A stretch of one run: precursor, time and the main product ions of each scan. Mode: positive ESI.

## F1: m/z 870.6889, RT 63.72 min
184.007  100
590.686  2
608.510  3
650.651  3
790.656  3
794.778  10
807.621  3
812.820  6
852.027  2

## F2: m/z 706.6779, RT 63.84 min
184.005  9
453.398  9
454.313  10
479.346  8
579.382  34
580.388  100
581.398  64
634.587  9
687.662  6
688.676  9

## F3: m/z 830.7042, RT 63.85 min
335.097  28
415.432  27
578.843  27
668.951  36
689.564  52
712.710  33
771.451  47
811.979  51
812.709  100
822.072  32

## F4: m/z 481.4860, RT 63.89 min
389.407  4
391.448  3
406.419  5
407.408  15
409.449  3
425.463  3
426.446  31
427.428  100

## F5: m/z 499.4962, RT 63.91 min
165.038  10
295.210  34
296.127  6
336.114  10
347.260  6
391.478  24
415.464  10
423.273  8
463.671  16
499.489  100

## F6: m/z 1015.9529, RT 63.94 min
389.243  23
409.103  29
428.287  33
629.760  66
630.654  100
631.619  40
708.556  49
733.521  26
955.757  26
997.939  92

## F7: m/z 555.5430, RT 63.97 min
251.075  22
414.795  48
423.489  19
497.236  21
499.368  76
501.547  23
510.515  20
537.374  100
538.485  34
546.879  38

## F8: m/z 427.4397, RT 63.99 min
217.209  40
239.176  49
258.278  38
272.317  48
273.281  39
301.337  77
314.325  43
329.406  100
337.403  38
343.351  46

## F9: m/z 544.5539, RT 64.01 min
322.286  50
386.295  67
456.507  52
462.471  73
463.348  95
506.328  48
525.680  63
526.533  100
527.525  76
528.688  43

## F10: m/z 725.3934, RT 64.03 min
287.348  9
473.255  12
600.706  15
625.755  14
627.619  100
653.510  9
663.911  16
683.611  9
708.006  41
708.667  20

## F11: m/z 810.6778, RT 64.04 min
184.018  71
627.582  16
630.673  100
632.645  11
648.659  54
673.652  7
712.593  7
751.572  81
792.830  9
793.688  10

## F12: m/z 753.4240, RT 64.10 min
340.115  18
571.644  17
654.907  12
669.676  16
694.019  14
694.731  20
695.508  100
696.377  12
711.732  20
736.815  16

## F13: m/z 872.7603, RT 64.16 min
184.013  9
256.947  4
311.323  7
506.332  4
598.464  100
599.537  7
784.102  3
847.128  4
854.694  16
855.635  3

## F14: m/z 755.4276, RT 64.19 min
340.002  8
341.024  18
341.982  13
363.447  22
381.415  99
695.512  14
696.568  10
697.506  16
737.299  31
738.430  100

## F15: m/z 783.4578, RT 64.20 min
146.981  10
184.073  100
185.076  11
212.001  2
291.021  2
345.164  2
499.922  2
600.505  5
724.484  4
740.568  4

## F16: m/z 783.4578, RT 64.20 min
184.096  22
185.081  4
600.700  22
603.706  18
642.693  4
700.719  4
724.492  100
739.741  9
740.687  11
766.228  7

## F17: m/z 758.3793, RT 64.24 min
146.980  7
184.073  79
294.315  6
339.288  9
367.319  55
369.335  25
390.274  6
392.292  8
395.359  5
758.381  100

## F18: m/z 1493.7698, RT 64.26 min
597.525  31
623.669  32
847.465  4
853.581  6
871.504  89
879.540  5
895.503  4
897.493  100
898.215  7
921.507  3

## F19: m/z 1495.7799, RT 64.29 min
597.572  19
598.584  18
623.577  20
624.591  21
871.499  79
872.502  87
873.464  18
897.544  79
898.506  100
899.458  21

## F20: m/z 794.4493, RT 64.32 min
198.084  4
264.315  39
320.292  3
368.388  9
602.734  7
613.659  4
614.648  100
616.688  6
632.691  38
651.711  3

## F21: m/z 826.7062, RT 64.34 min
644.713  16
646.725  25
662.843  7
663.752  11
664.766  29
711.680  8
767.637  38
771.624  11
808.756  33
826.708  100

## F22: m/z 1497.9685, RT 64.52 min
599.519  22
600.539  23
871.439  23
872.576  36
873.538  70
874.487  84
897.496  50
898.454  100
899.509  74
900.521  27

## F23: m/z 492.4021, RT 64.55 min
198.141  23
438.374  55
447.544  37
449.252  100

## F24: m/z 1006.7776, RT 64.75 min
341.347  7
402.307  5
428.276  3
599.531  12
627.674  100
655.496  3
696.412  2
958.047  4
988.071  9
988.814  8

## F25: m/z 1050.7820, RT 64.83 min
400.353  23
526.305  71
544.408  30
725.677  19
746.585  39
764.569  100
994.832  15
1014.922  13
1032.997  25
1033.900  19

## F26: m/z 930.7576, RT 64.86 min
383.194  16
391.930  22
829.856  11
858.079  37
887.823  64
902.023  12
902.808  15
912.049  100
912.953  59
913.817  37

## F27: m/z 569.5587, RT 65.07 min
326.387  52
363.176  28
467.296  30
479.481  28
510.354  46
511.501  50
512.542  29
513.368  50
551.646  69
552.644  100

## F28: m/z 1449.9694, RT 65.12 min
848.748  73
849.597  49
850.505  66
851.640  100
852.803  54
873.625  72
875.906  53
876.575  66
901.551  46
1431.799  34

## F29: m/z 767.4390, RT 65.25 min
249.182  41
412.383  24
419.459  32
485.223  36
501.390  40
605.798  37
669.658  100
711.796  32
721.491  64
750.064  65

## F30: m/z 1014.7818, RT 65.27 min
95.085  4
121.101  4
279.268  5
282.279  21
307.299  5
310.310  25
385.273  14
532.544  88
612.510  6
630.520  100

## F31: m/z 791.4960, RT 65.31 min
264.287  28
354.253  3
600.808  3
612.685  100
614.673  12
630.600  26
650.708  3
651.596  9
702.803  3
774.644  10

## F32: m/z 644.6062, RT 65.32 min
205.103  5
244.208  6
250.251  9
262.252  100
264.268  17
265.272  11
280.263  19
368.774  5
373.301  5
626.625  7

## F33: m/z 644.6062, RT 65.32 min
262.274  29
264.284  39
265.219  32
266.332  19
280.312  6
588.554  5
609.740  16
614.647  14
626.656  100
627.555  55

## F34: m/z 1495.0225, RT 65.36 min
853.514  28
871.543  100
872.609  45
879.291  33
893.428  39
894.446  27
897.581  97
898.541  31
901.564  42
919.448  48

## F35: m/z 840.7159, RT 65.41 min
427.235  32
567.499  25
595.655  26
655.683  57
660.682  58
742.700  30
753.953  29
777.753  65
822.575  48
823.506  100

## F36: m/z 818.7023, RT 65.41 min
124.999  2
184.073  100
185.077  2
818.690  91

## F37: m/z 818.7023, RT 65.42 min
395.376  49
451.380  51
567.222  43
633.552  100
652.036  76
720.548  72
734.512  58
775.459  51
782.744  91
784.052  46

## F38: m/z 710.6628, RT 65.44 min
227.209  20
283.227  23
311.208  21
437.318  29
465.507  50
493.545  33
521.573  44
665.591  70
692.899  34
693.694  100

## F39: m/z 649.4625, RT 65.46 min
347.146  5
348.175  8
385.242  5
386.234  11
387.231  7
441.342  29
442.345  100
443.310  90
592.467  16
593.451  50

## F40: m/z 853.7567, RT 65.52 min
597.553  7
645.507  18
647.459  12
661.796  8
672.682  6
673.730  100
675.689  20
691.789  47
835.919  22
836.829  8

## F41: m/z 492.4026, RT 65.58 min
366.273  41
402.460  55
434.522  41
438.679  73
439.435  82
442.241  54
464.374  72
474.531  100
475.231  91
476.317  47

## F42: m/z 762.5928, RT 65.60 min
184.023  100
185.059  7
186.068  3
621.613  3
744.773  3

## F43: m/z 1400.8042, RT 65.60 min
753.354  11
754.356  22
755.354  100

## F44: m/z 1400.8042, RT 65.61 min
753.392  23
754.372  33
755.340  100
756.002  4

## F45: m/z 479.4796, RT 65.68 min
387.388  5
405.467  17
407.399  3
425.417  100
426.499  3
461.541  2

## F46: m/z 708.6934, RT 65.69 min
184.073  4
407.312  5
409.329  8
411.344  4
439.196  3
495.264  59
551.327  100
603.529  6
607.389  68
663.451  18

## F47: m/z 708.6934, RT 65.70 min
325.144  5
440.001  5
481.186  7
610.519  12
611.670  7
653.503  5
664.422  100
690.845  18
691.645  10
693.537  8

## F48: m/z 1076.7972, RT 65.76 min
440.263  34
470.306  33
630.625  100
893.880  55
1020.511  21
1031.069  64
1047.113  49
1058.066  38
1059.382  33

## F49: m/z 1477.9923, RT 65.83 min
850.574  82
851.566  100
852.637  45
873.699  46
874.580  74
877.723  56
878.672  62
899.488  58
900.770  69
901.657  92

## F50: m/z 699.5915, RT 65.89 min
251.233  2
269.240  5
357.235  50
375.218  15
385.380  4
429.307  100
680.619  5
681.627  48
682.564  4

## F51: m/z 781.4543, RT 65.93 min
293.314  4
333.414  2
339.940  19
389.405  42
407.405  100
722.526  2
738.454  3
763.052  5
763.810  14
764.428  27

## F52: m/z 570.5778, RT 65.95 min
255.323  100
269.277  74
311.339  88
319.393  37
389.030  35
398.490  100
461.513  77
510.356  69
536.015  89
554.675  51

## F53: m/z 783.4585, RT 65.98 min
342.016  18
389.413  33
390.384  25
391.439  35
407.428  100
408.422  61
409.390  87
724.570  17
765.486  27
766.501  83

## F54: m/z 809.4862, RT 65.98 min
264.106  80
516.417  48
551.452  60
628.684  61
629.848  90
689.172  90
732.709  70
750.515  53
791.709  100
792.646  51

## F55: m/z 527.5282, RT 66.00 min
411.402  29
455.711  11
480.145  10
485.361  8
509.476  100

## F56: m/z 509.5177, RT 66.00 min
417.401  4
418.686  2
434.458  9
435.531  22
453.504  3
454.522  26
455.496  100
491.507  3

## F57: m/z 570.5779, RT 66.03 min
185.162  27
423.445  100
424.262  3
437.453  8
462.685  2
507.983  2
525.521  11
552.524  6
553.570  16

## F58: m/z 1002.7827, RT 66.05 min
705.148  22
754.562  25
844.058  38
916.918  25
957.241  40
959.663  26
966.148  34
983.918  100
985.134  41
985.937  23

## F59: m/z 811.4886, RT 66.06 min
184.132  88
185.019  44
631.743  93
648.633  16
649.845  39
713.498  100
752.855  25
768.579  16
793.839  59
802.561  47

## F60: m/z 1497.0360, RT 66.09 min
625.549  27
871.463  100
872.464  94
873.502  33
894.610  25
897.499  36
899.582  86
900.524  57
921.547  57
922.622  41

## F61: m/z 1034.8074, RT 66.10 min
310.266  6
430.412  3
570.821  5
614.539  3
627.580  100
628.864  3
837.905  7
890.434  3
987.617  9
1016.768  10

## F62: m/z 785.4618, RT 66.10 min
409.240  46
556.262  27
602.642  27
648.867  25
705.472  29
725.613  42
728.671  29
743.461  28
755.720  28
768.006  100

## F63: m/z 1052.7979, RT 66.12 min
689.408  32
711.802  48
748.681  72
869.758  83
883.542  38
966.881  54
992.707  73
993.785  100
1016.163  32
1024.650  33

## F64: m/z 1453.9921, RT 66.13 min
576.564  27
850.555  76
851.510  75
852.632  29
876.518  41
877.492  100
878.625  26
880.576  21
1435.230  38
1436.166  26

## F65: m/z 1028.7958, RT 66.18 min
429.433  37
660.222  35
758.479  29
775.072  33
878.595  78
931.755  28
972.635  100
973.775  32
995.747  34
998.782  55

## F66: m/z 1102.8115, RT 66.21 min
498.499  22
499.406  32
528.485  19
568.617  23
792.807  84
961.050  20
1043.214  42
1043.907  30
1046.737  43
1084.967  100

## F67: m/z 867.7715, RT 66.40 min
570.812  8
675.934  8
687.777  100
706.005  24
804.869  10
809.554  14
825.958  9
850.016  28
850.757  10
867.784  81

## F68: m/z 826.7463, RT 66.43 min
452.330  19
588.961  40
613.603  16
728.653  26
763.679  24
798.953  39
808.828  100
809.973  77
810.866  17
814.429  20

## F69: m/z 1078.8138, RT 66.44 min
441.469  22
510.446  23
621.388  52
949.803  100
1042.998  48
1052.525  39
1062.308  54
1064.411  23

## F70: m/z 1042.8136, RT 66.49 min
310.310  18
385.273  13
542.564  3
560.576  77
578.586  4
640.542  5
658.552  100

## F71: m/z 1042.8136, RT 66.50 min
560.570  4
578.733  18
603.699  2
635.677  4
658.671  100
791.609  3
846.803  4
919.072  4
986.759  3
1024.892  29

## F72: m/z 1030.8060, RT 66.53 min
433.448  41
522.404  38
612.554  34
627.893  55
764.868  38
800.491  45
817.923  34
1000.898  100
1002.987  48
1014.097  84

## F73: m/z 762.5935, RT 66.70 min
183.969  100
185.084  12
185.990  4
519.673  3
524.406  3
621.698  3
714.160  3
743.977  7
744.815  3
745.708  2

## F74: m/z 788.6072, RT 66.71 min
184.050  100
368.173  5
392.258  4
428.937  3
451.953  3
509.424  4
524.406  4
730.532  3
757.963  5
770.828  30

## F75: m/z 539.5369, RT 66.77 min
431.526  5
449.172  4
451.471  10
457.761  2
467.489  22
509.320  4
521.683  100

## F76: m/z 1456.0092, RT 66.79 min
603.574  46
832.560  43
850.643  100
852.520  81
855.569  44
859.524  79
878.623  77
1036.878  84
1246.192  66
1437.215  83

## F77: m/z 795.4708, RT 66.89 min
264.214  75
265.217  40
439.436  53
599.683  43
613.682  41
614.799  31
615.610  100
650.672  36
723.621  45
777.543  35

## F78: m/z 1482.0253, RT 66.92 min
602.470  15
603.672  55
604.670  24
605.735  27
875.645  20
876.528  41
877.517  99
878.572  100
879.514  88
880.605  48

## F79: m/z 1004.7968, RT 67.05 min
623.862  42
727.854  30
731.403  41
766.540  43
924.654  28
948.408  39
976.309  30
986.832  100
987.577  28
988.888  44

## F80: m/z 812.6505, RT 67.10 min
183.963  70
605.487  37
627.573  43
630.600  49
631.734  37
632.712  100
650.793  85
769.233  40
794.979  95
795.696  42

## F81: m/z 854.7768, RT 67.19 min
279.212  27
391.381  45
437.407  60
486.360  30
556.858  49
744.635  22
757.808  24
813.054  43
822.243  25
836.805  100

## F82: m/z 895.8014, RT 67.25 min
491.380  22
498.469  29
574.583  29
597.674  19
621.524  26
763.606  24
836.098  69
836.816  19
859.842  33
877.327  100

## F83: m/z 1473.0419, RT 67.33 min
575.585  54
600.501  40
871.589  100
872.480  66
873.585  50
874.610  47
876.670  82
879.607  44
897.654  63
899.569  71

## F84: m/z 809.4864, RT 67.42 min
184.121  9
340.108  38
417.506  100
629.977  6
711.755  7
750.767  15
790.855  13
791.674  45
792.593  67
800.483  6

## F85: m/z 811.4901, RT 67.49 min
184.077  8
340.061  15
341.050  7
341.996  13
417.474  46
418.484  24
435.415  79
436.467  50
437.478  100
794.340  67

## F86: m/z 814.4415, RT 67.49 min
109.124  6
164.007  14
184.073  51
312.054  7
363.702  7
423.375  8
651.543  13
673.511  38
714.776  6
814.442  100

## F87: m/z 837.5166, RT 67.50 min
183.996  13
537.648  6
598.630  5
653.701  100
658.516  7
761.591  24
779.736  20
791.624  42
820.827  16
821.741  12

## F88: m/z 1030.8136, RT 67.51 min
504.429  39
748.513  51
766.667  59
792.633  45
846.911  19
970.093  100
970.955  81
994.504  25
1011.671  21
1012.852  26

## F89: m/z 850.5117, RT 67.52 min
231.202  22
304.020  19
604.423  100
612.332  32
653.722  18
697.692  58
764.559  56
770.859  37
832.654  43
834.262  93

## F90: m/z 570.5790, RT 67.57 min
125.117  5
286.233  3
306.251  14
462.549  4
552.481  15
554.308  3
556.696  12
570.587  100

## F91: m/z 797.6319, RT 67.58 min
197.082  100
198.135  67
578.453  20
601.655  36
646.664  19
687.820  26
727.792  25
755.675  42
765.686  45
779.834  67

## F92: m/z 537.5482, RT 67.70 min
282.191  3
300.303  3
447.453  5
462.394  4
463.464  16
465.692  13
481.408  7
483.562  100
519.574  5
537.544  54

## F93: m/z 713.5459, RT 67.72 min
197.087  100
411.390  24
412.455  24
439.378  32
440.383  42
468.544  23
552.604  43
580.688  23
695.680  45
696.681  30

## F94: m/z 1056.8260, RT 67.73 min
430.525  39
504.486  57
792.785  100
820.564  25
996.907  32
997.997  53
1013.650  43
1021.064  31
1023.712  22
1039.116  47

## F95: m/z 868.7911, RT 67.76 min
393.208  46
724.554  22
727.727  24
731.803  9
745.735  15
813.864  9
824.710  35
850.954  100
851.893  13
856.884  72

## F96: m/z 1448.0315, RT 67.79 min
824.399  81
845.547  47
849.427  65
851.646  30
871.538  100
872.479  40
873.482  61
874.402  63
899.507  34
900.593  65

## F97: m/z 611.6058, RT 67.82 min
309.300  30
325.361  41
337.259  32
355.235  90
356.201  100
357.192  61
555.438  78
575.779  30
593.745  63
594.622  88

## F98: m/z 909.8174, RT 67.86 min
282.984  14
637.959  21
825.653  18
849.514  19
850.940  37
873.850  21
881.987  38
890.984  30
892.064  100
906.748  16

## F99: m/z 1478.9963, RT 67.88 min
95.085  7
109.101  5
256.958  11
265.252  7
274.969  100
577.518  4
601.517  19
602.520  14
603.534  19
604.536  17

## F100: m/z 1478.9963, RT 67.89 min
601.578  31
602.581  14
603.574  34
604.580  12
851.570  21
875.583  95
876.574  43
877.582  100
878.561  38
901.582  25

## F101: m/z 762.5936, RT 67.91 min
183.974  100
184.963  8
577.552  3
621.535  3
744.741  2

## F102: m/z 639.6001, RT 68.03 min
284.279  19
311.363  36
397.378  11
439.471  13
579.356  15
581.681  21
583.353  45
621.553  100
622.511  55
631.147  13

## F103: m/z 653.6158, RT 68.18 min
159.058  21
187.092  18
203.157  17
267.190  17
341.307  100
342.244  29
367.381  28
369.386  30
635.679  85
636.628  26

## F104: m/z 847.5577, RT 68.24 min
367.421  55
395.443  89
409.440  20
423.449  100
535.507  26
563.549  19
595.372  21
776.022  24
829.054  18
829.953  34

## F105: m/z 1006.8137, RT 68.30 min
478.014  26
767.641  19
768.734  22
823.934  23
951.815  29
962.084  22
969.659  18
987.922  61
989.084  100
990.012  17

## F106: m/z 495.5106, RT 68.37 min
271.200  24
285.343  29
299.277  30
313.269  28
327.336  41
341.383  30
355.400  36
397.436  25
411.352  28
439.256  100

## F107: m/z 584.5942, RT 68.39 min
331.178  5
386.443  4
460.427  5
504.611  3
511.576  3
520.893  3
548.742  6
566.639  9
567.567  5
584.588  100

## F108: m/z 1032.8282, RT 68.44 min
504.488  29
616.761  20
768.699  53
793.744  19
849.015  21
972.171  46
972.810  100
973.917  25
1014.087  32
1015.025  22

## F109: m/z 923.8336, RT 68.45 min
466.855  18
486.526  25
513.531  16
619.473  15
649.510  50
650.515  14
737.527  16
838.472  21
905.247  36
905.982  100

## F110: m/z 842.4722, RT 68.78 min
109.101  6
123.116  6
184.073  38
190.077  5
432.478  4
454.962  4
507.510  6
785.642  6
821.232  6
842.474  100

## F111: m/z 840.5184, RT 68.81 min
445.522  11
447.526  11
448.542  18
464.554  68
465.565  33
466.496  32
655.583  100
763.696  15
793.677  29
823.557  34

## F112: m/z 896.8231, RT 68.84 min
371.359  25
713.723  30
809.613  17
811.719  36
837.708  93
838.891  34
846.870  27
878.369  27
879.131  100
879.877  49

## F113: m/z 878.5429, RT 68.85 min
266.046  16
322.039  21
597.535  25
604.641  100
637.716  24
791.918  17
794.487  21
806.855  16
822.757  19
859.701  16

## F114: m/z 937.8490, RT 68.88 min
629.620  42
686.245  28
781.572  26
811.678  30
878.827  41
881.177  45
919.129  57
920.077  100
921.075  23
928.821  32

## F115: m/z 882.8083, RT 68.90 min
544.020  33
629.956  56
783.070  30
800.728  58
838.711  68
855.298  29
863.944  48
864.922  100
866.030  30
875.582  44

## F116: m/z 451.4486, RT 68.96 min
149.147  3
361.319  2
377.414  17
379.465  6
397.426  100
398.338  3
433.397  3

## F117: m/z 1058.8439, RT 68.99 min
435.248  9
612.397  13
613.703  16
614.668  14
729.447  45
730.431  100
802.536  26
820.825  6
973.870  10
1040.988  10

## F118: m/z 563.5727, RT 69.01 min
471.548  4
491.524  4
509.560  100
510.599  6

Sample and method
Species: Mus musculus
Mass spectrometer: LTQ Orbitrap Velos
Preparation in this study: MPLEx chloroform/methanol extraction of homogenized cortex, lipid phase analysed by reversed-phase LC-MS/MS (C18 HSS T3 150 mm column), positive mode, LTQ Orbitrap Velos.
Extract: MPLEx chloroform/methanol, lipid phase
Treatment: West Nile virus E218A mutant
Material: brain cortex
Method: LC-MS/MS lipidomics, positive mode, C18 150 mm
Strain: C57BL/6J
Time: 1 days
Study: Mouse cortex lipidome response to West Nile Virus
